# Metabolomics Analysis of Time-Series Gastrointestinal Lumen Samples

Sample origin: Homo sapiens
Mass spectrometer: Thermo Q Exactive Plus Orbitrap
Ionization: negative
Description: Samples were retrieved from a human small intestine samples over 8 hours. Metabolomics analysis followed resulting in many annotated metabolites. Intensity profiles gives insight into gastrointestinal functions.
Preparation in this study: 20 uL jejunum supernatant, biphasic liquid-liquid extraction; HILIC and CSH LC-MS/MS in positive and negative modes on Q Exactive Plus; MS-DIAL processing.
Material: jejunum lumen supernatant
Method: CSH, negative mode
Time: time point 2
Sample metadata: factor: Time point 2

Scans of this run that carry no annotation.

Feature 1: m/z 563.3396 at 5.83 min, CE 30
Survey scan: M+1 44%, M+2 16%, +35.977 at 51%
493.261	100
563.339	4

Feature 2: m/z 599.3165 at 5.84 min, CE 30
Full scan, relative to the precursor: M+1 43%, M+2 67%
74.967	17
115.029	17
128.903	20
434.858	19
493.262	100

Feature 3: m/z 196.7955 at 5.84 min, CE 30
70.091	61
96.288	100
104.912	72
159.623	75
160.708	79
176.927	94

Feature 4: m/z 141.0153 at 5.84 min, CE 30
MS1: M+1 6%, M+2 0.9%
76.871	91
92.186	100
116.324	100

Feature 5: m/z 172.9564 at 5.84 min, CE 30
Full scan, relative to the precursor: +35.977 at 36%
154.946	100
172.956	21

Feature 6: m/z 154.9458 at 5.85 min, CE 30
72.991	5
90.766	1
110.275	1
123.896	1
124.529	1
154.946	100

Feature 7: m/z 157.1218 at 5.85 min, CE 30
75.007	11
92.049	3
93.052	5
96.975	3
98.938	15
111.949	2
113.925	66
157.122	100

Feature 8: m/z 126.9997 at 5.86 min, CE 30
88.610	96
107.688	100

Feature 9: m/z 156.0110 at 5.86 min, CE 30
78.972	3
79.979	4
92.049	47
156.011	100

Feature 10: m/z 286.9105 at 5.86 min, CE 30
214.913	4
232.924	100

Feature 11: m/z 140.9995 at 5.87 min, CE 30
77.118	95
88.112	100

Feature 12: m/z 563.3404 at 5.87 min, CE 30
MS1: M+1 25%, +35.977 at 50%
70.883	3
196.773	15
196.797	6
304.199	3
493.261	100
563.341	4

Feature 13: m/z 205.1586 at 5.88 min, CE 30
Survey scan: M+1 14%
138.150	1
164.990	1
168.926	1
205.158	100

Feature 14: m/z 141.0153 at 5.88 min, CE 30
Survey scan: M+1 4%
70.279	100
137.070	67

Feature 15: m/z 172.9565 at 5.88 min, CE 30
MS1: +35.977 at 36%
154.946	100
172.956	19

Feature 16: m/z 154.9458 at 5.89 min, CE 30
72.991	5
77.976	1
90.399	1
154.946	100

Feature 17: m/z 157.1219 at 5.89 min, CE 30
75.007	7
93.052	11
96.975	3
98.938	17
113.096	3
113.925	69
139.077	2
157.122	100

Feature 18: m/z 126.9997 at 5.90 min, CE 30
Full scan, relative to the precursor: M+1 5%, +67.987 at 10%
117.220	100

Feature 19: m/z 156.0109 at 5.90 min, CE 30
78.972	4
79.980	3
92.049	45
156.011	100

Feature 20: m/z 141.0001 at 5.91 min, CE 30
70.097	100
74.367	94
114.111	94

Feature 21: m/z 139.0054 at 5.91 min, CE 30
96.959	100
139.005	31

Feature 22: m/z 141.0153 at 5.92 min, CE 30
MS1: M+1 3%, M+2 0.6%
73.661	85
103.652	100

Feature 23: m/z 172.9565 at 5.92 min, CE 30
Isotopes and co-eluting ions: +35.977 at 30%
154.946	100
172.956	21

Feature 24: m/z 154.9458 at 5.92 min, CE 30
72.991	7
154.946	100

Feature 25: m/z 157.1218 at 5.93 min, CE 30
75.007	4
93.053	14
98.938	15
103.069	3
113.925	56
157.122	100

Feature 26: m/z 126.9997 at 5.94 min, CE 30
70.392	100
73.468	89

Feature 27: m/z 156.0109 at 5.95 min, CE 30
79.979	3
92.049	50
156.011	100

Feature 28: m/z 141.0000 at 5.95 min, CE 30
70.441	84
85.736	86
87.538	100

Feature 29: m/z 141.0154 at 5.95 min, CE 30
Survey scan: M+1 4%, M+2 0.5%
95.476	100

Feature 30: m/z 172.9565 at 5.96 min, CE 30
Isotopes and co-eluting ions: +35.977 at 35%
76.968	2
154.946	100
172.956	20
